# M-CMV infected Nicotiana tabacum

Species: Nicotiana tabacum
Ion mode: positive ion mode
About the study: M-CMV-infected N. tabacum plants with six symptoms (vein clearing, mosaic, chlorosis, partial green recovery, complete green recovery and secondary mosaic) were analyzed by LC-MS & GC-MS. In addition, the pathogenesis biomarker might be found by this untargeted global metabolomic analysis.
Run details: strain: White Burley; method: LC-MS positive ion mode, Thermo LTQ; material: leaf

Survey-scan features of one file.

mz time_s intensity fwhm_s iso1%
80.2 131 1.4e4 11 -
352.3 131 1.2e4 3 -
241.1 131 1.1e4 6 -
208.1 131 3.2e4 2 -
387.4 131 2.2e4 2 -
253.2 131 1.7e4 3 -
402.2 131 1.2e4 3 -
530.4 131 1.2e4 5 -
200.0 132 4.1e4 8 -
397.4 132 3.9e4 2 31
256.3 132 3.6e4 2 -
147.1 132 3.2e4 17 -
396.8 132 1.8e4 1 -
354.2 132 1.3e4 3 -
259.2 132 1.3e4 2 -
423.4 132 1.7e4 2 -
125.0 133 1.4e4 19 -
351.3 133 1.4e4 5 -
374.2 133 1.2e4 2 -
468.3 133 3.3e4 2 35
599.6 133 2.8e4 3 33
361.3 133 1.4e4 2 -
484.3 133 1.3e4 3 43
255.3 133 1.3e4 2 -
469.4 133 1.2e4 3 -
301.1 133 3.8e4 2 33
303.4 133 2.4e4 5 -
158.1 133 1.9e4 4 -
330.2 133 1.9e4 4 -
322.3 134 3.1e4 2 -
300.2 134 2.8e4 3 -
245.0 134 2.7e4 2 -
483.3 134 2.2e4 2 -
244.0 134 2.1e4 3 -
480.3 134 1.5e4 2 -
384.3 134 1.2e4 2 -
439.1 134 5.9e4 2 37
146.1 134 4.4e4 2 -
438.4 134 2.9e4 2 -
328.1 134 2.5e4 2 -
466.0 134 1.8e4 2 39
292.2 134 1.1e4 5 -
370.1 135 6.8e4 2 26
514.6 135 3.5e4 2 -
517.2 135 2.2e4 2 -
446.9 135 1.2e4 4 -
487.4 135 2.9e4 4 -
310.1 135 2.0e4 3 -
519.1 135 1.9e4 2 -
554.2 135 1.4e4 2 -
989.1 135 1.4e4 2 -
488.0 135 6.5e4 2 30
441.0 135 5.0e4 3 24
836.8 135 4.3e4 2 -
681.3 135 2.4e4 2 -
518.1 135 2.0e4 2 -
283.3 135 1.9e4 3 -
682.3 135 1.9e4 1 52
341.0 135 1.8e4 3 -
388.0 135 1.7e4 2 -
680.4 135 1.3e4 2 -
743.4 135 1.2e4 1 -
293.2 135 1.2e4 3 -
503.9 135 1.2e4 3 -
208.3 136 4.6e4 3 -
387.2 136 3.7e4 3 -
396.3 136 2.2e4 2 26
193.1 136 2.1e4 4 -
653.4 136 1.4e4 1 -
503.5 136 1.2e4 3 -
495.5 136 1.2e4 2 -
340.1 136 2.2e4 4 -
745.9 136 1.7e4 4 -
294.0 137 3.2e4 2 -
380.2 137 1.8e4 3 -
309.1 137 1.8e4 7 -
385.3 137 1.6e4 2 -
483.0 137 1.6e4 3 -
444.4 137 1.4e4 2 -
336.0 137 1.4e4 3 -
746.4 137 1.2e4 2 -
431.0 137 1.2e4 3 -
511.4 137 1.1e4 2 -
227.1 137 5.5e4 2 17
289.1 137 2.2e4 3 -
117.0 137 1.8e4 23 -
276.2 137 1.5e4 2 -
252.1 137 1.4e4 3 -
293.0 137 1.1e4 8 -
295.8 138 3.1e4 2 -
284.2 138 1.8e4 2 -
264.0 138 1.4e4 11 -
338.1 138 1.3e4 2 -
256.2 138 5.0e4 3 27
366.2 138 1.2e4 5 -
356.1 139 2.9e4 2 28
303.4 139 2.0e4 6 -
433.2 139 2.0e4 2 -
358.2 139 1.3e4 3 -
239.1 139 1.2e4 6 -
275.2 139 1.2e4 3 -
357.5 139 1.1e4 3 -
236.0 139 2.8e4 12 -
281.2 139 2.0e4 3 -
263.6 139 1.7e4 1 -
315.2 139 1.3e4 2 -
248.2 139 1.3e4 3 -
253.0 139 1.2e4 3 -
441.8 140 5.1e4 3 -
442.7 140 3.4e4 3 -
351.2 140 2.6e4 3 -
322.3 140 2.4e4 3 -
235.3 140 1.8e4 2 -
121.0 140 1.4e4 22 -
270.2 140 1.2e4 4 -
353.2 140 1.2e4 2 -
296.0 140 3.5e4 5 -
208.1 140 2.2e4 4 -
245.0 140 2.1e4 2 -
312.2 140 2.4e4 3 -
387.1 141 1.7e4 2 -
409.4 141 4.4e4 3 -
599.6 141 3.1e4 2 32
342.1 141 3.1e4 1 -
446.0 141 1.7e4 12 -
408.0 141 1.6e4 3 -
347.3 141 1.5e4 2 -
407.2 142 1.5e4 3 -
331.3 142 1.4e4 3 -
390.5 142 1.3e4 4 -
332.3 142 1.2e4 2 -
460.4 142 1.1e4 2 -
310.1 142 3.0e4 3 31
176.1 142 2.3e4 15 -
246.0 142 1.9e4 16 -
697.3 142 1.4e4 1 34
323.3 143 3.2e4 2 -
231.2 143 4.3e4 2 -
277.0 143 1.2e4 3 -
476.3 144 4.4e4 2 35
224.1 144 1.6e4 14 -
247.1 144 1.2e4 8 -
174.1 145 4.7e4 2 -
482.4 145 2.1e4 1 30
353.3 145 1.5e4 5 -
295.8 145 4.8e4 8 -
441.6 145 2.6e4 3 -
303.5 145 2.4e4 2 -
340.3 145 1.9e4 2 -
502.4 145 1.8e4 3 -
265.2 145 1.6e4 5 -
175.1 145 1.3e4 12 -
442.1 146 5.8e4 3 17
296.2 146 2.3e4 3 -
503.4 146 2.2e4 3 -
519.1 146 1.7e4 4 44
501.4 146 1.3e4 2 -
226.2 146 1.2e4 20 -
499.3 146 1.2e4 3 -
504.1 146 4.1e4 2 -
509.4 146 2.1e4 2 -
334.7 146 1.9e4 10 -
268.1 146 1.5e4 14 -
510.4 146 1.1e4 3 -
155.1 147 1.4e4 22 -
374.0 147 6.8e4 2 19
172.1 147 1.9e4 15 -
379.3 147 1.4e4 2 -
292.4 148 3.7e4 10 -
94.1 148 2.6e4 40 -
160.2 148 2.0e4 23 -
189.1 148 1.7e4 16 -
86.1 148 1.6e4 23 -
112.1 148 1.2e4 2 -
219.2 148 4.2e4 3 -
583.7 148 3.8e4 4 35
389.5 148 3.0e4 10 -
106.9 148 1.2e4 21 -
581.6 148 1.1e4 4 -
355.1 148 6.3e4 2 27
377.3 148 2.4e4 2 -
294.4 148 1.4e4 8 -
453.5 148 1.2e4 4 -
371.3 149 3.0e4 3 -
183.1 149 2.0e4 23 -
297.0 149 1.6e4 5 -
82.3 149 1.5e4 7 -
85.1 149 3.3e4 22 -
308.3 149 2.6e4 2 -
272.2 149 1.6e4 5 -
685.1 149 1.6e4 2 38
242.2 149 1.4e4 2 -
416.6 150 1.3e4 4 -
484.5 150 4.0e4 2 37
80.2 150 1.4e4 12 -
333.3 150 1.4e4 3 -
263.2 150 1.2e4 5 -
496.5 151 4.7e4 2 -
497.4 151 2.8e4 2 24
472.3 151 2.2e4 3 49
466.3 151 1.6e4 2 36
474.5 151 1.5e4 2 -
346.2 151 1.5e4 2 -
264.1 151 1.1e4 2 -
482.5 151 2.3e4 4 -
173.1 151 1.9e4 11 -
414.1 151 1.8e4 2 -
261.3 151 1.4e4 2 -
400.1 151 1.3e4 5 -
483.5 151 1.2e4 3 -
276.0 152 6.8e4 2 32
146.0 152 5.0e4 3 -
392.1 152 3.6e4 3 38
145.1 152 3.6e4 15 -
201.0 152 3.2e4 22 -
235.1 152 2.2e4 8 -
249.1 152 1.7e4 2 -
470.4 152 1.7e4 2 -
237.1 152 1.5e4 4 -
283.2 152 1.2e4 3 -
370.0 152 2.9e4 2 -
372.1 152 2.7e4 4 33
371.2 152 2.6e4 1 -
305.2 152 2.5e4 24 -
303.5 152 2.3e4 7 -
356.2 152 2.2e4 2 -
285.1 152 1.9e4 2 -
245.4 152 1.7e4 7 -
144.1 152 1.5e4 23 -
413.4 152 1.4e4 3 -
177.1 152 1.4e4 16 -
540.5 152 1.1e4 5 -
119.0 152 2.4e4 30 -
405.3 152 1.7e4 3 -
257.3 152 1.5e4 2 -
314.2 152 1.5e4 2 -
309.3 152 1.4e4 11 -
514.4 153 1.8e4 2 -
317.3 153 1.5e4 4 -
684.4 153 1.2e4 2 60
323.2 153 3.8e4 3 -
129.1 153 1.7e4 22 -
354.3 153 1.2e4 8 -
668.0 154 2.1e4 2 39
230.1 154 2.2e4 2 -
232.1 154 2.1e4 3 -
389.9 154 1.7e4 5 -
433.3 154 1.5e4 2 -
316.2 154 1.2e4 10 -
258.2 155 2.1e4 4 -
286.3 155 1.7e4 11 -
234.1 156 2.7e4 21 -
252.1 156 2.3e4 2 -
514.5 156 2.0e4 3 49
370.1 156 2.0e4 2 -
355.0 156 1.9e4 2 -
484.1 156 1.9e4 5 -
512.5 156 1.2e4 2 -
209.1 156 1.2e4 4 -
180.1 157 6.3e4 39 -
219.1 157 6.2e4 2 -
213.9 157 5.3e4 2 -
220.1 157 2.7e4 3 -
213.2 157 2.4e4 3 -
215.0 157 2.3e4 3 -
143.1 157 2.2e4 25 -
251.1 157 2.1e4 2 -
218.1 157 1.8e4 21 -
240.2 157 1.3e4 3 -
516.5 157 1.3e4 3 -
513.4 157 1.3e4 4 -
318.1 157 1.2e4 3 -
270.3 157 1.2e4 10 -
313.3 157 1.1e4 3 -
179.1 157 3.4e4 2 -
225.2 157 3.3e4 2 -
472.3 157 1.5e4 2 -
450.2 158 4.5e4 2 21
221.1 158 3.5e4 2 -
295.5 158 2.7e4 4 -
403.3 158 2.4e4 3 -
461.3 158 1.9e4 3 -
222.2 158 1.7e4 3 -
328.2 158 1.2e4 4 -
261.2 158 1.2e4 3 -
284.1 158 5.3e4 2 26
437.1 158 2.4e4 3 -
440.1 158 2.3e4 3 -
428.1 158 2.2e4 3 -
303.0 158 2.1e4 2 -
469.0 158 2.0e4 2 -
299.1 158 1.5e4 3 -
429.2 158 1.4e4 2 -
274.3 158 1.2e4 6 -
365.2 158 1.2e4 6 -
421.4 159 6.0e4 2 -
300.0 159 5.0e4 2 -
335.7 159 4.2e4 3 -
211.2 159 3.6e4 2 -
436.2 159 3.1e4 2 -
357.3 159 2.6e4 2 -
427.1 159 2.4e4 2 -
426.1 159 2.2e4 2 -
388.2 159 2.1e4 4 -
440.6 159 1.8e4 4 -
364.2 159 1.5e4 5 -
334.8 159 1.3e4 5 -
242.1 159 1.3e4 2 -
488.6 159 1.3e4 3 -
507.8 159 1.2e4 2 -
417.2 159 1.2e4 2 -
458.3 159 1.2e4 6 -
243.2 159 1.1e4 5 -
353.9 159 5.0e4 2 -
190.1 159 4.9e4 2 -
575.3 159 4.0e4 3 50
325.1 159 3.0e4 2 -
363.3 159 3.0e4 10 -
434.2 159 2.9e4 4 -
577.3 159 2.3e4 3 -
406.2 159 2.0e4 4 -
579.2 159 1.9e4 2 -
425.3 159 1.7e4 3 -
581.0 159 1.6e4 4 -
589.2 159 1.3e4 2 -
565.1 159 1.1e4 3 -
352.1 159 6.3e4 3 -
439.3 159 3.7e4 3 -
381.3 159 3.6e4 2 -
373.4 159 3.2e4 2 -
217.0 159 3.1e4 2 -
596.3 159 2.6e4 4 -
216.1 159 2.2e4 2 -
306.3 159 2.1e4 2 -
470.4 159 1.8e4 2 -
275.2 159 1.8e4 2 -
443.3 159 1.4e4 2 -
433.3 159 1.3e4 3 -
463.3 159 1.3e4 7 -
484.7 159 1.3e4 8 -
441.9 159 1.3e4 3 -
688.9 159 1.1e4 4 -
453.3 160 3.9e4 2 30
596.9 160 3.1e4 3 40
483.8 160 2.3e4 7 -
611.2 160 2.3e4 2 -
382.4 160 2.2e4 2 -
605.0 160 1.7e4 4 -
834.3 160 1.6e4 3 -
593.4 160 1.5e4 2 -
321.2 160 1.2e4 2 -
258.0 160 5.5e4 2 20
621.3 160 3.7e4 2 -
628.4 160 3.5e4 2 53
423.2 160 2.2e4 2 -
592.3 160 2.1e4 3 -
594.4 160 2.0e4 2 -
569.4 160 2.0e4 3 -
456.1 160 1.8e4 4 -
612.3 160 1.8e4 2 55
464.2 160 1.7e4 3 -
610.1 160 1.7e4 2 -
604.5 160 1.7e4 2 -
614.5 160 1.4e4 1 -
620.4 160 1.3e4 1 -
514.0 160 1.1e4 4 -
622.3 161 6.6e4 2 -
366.8 161 5.6e4 4 -
501.4 161 4.8e4 2 45
573.6 161 4.1e4 3 -
500.8 161 2.7e4 3 -
453.8 161 2.6e4 3 -
268.1 161 2.4e4 3 -
271.1 161 2.2e4 5 -
452.8 161 1.9e4 2 -
318.9 161 1.8e4 2 -
459.2 161 1.8e4 2 -
642.9 161 1.5e4 4 -
413.3 161 1.5e4 4 -
110.0 161 1.4e4 2 -
451.8 161 1.4e4 2 -
456.7 161 1.3e4 7 -
316.9 161 1.1e4 4 -
150.1 161 5.7e4 9 -
179.4 161 3.0e4 2 -
316.0 161 2.9e4 3 -
302.1 161 2.4e4 4 -
412.4 161 1.4e4 4 -
327.3 161 1.3e4 6 -
266.1 161 2.5e4 3 -
125.0 161 1.3e4 5 -
174.1 162 2.5e4 5 -
725.3 162 1.7e4 7 50
466.3 162 2.7e4 5 -
499.5 162 2.1e4 5 -
158.1 162 1.8e4 7 -
707.5 162 1.7e4 2 -
333.1 163 6.4e4 2 -
195.0 163 5.1e4 5 -
334.3 163 4.3e4 2 35
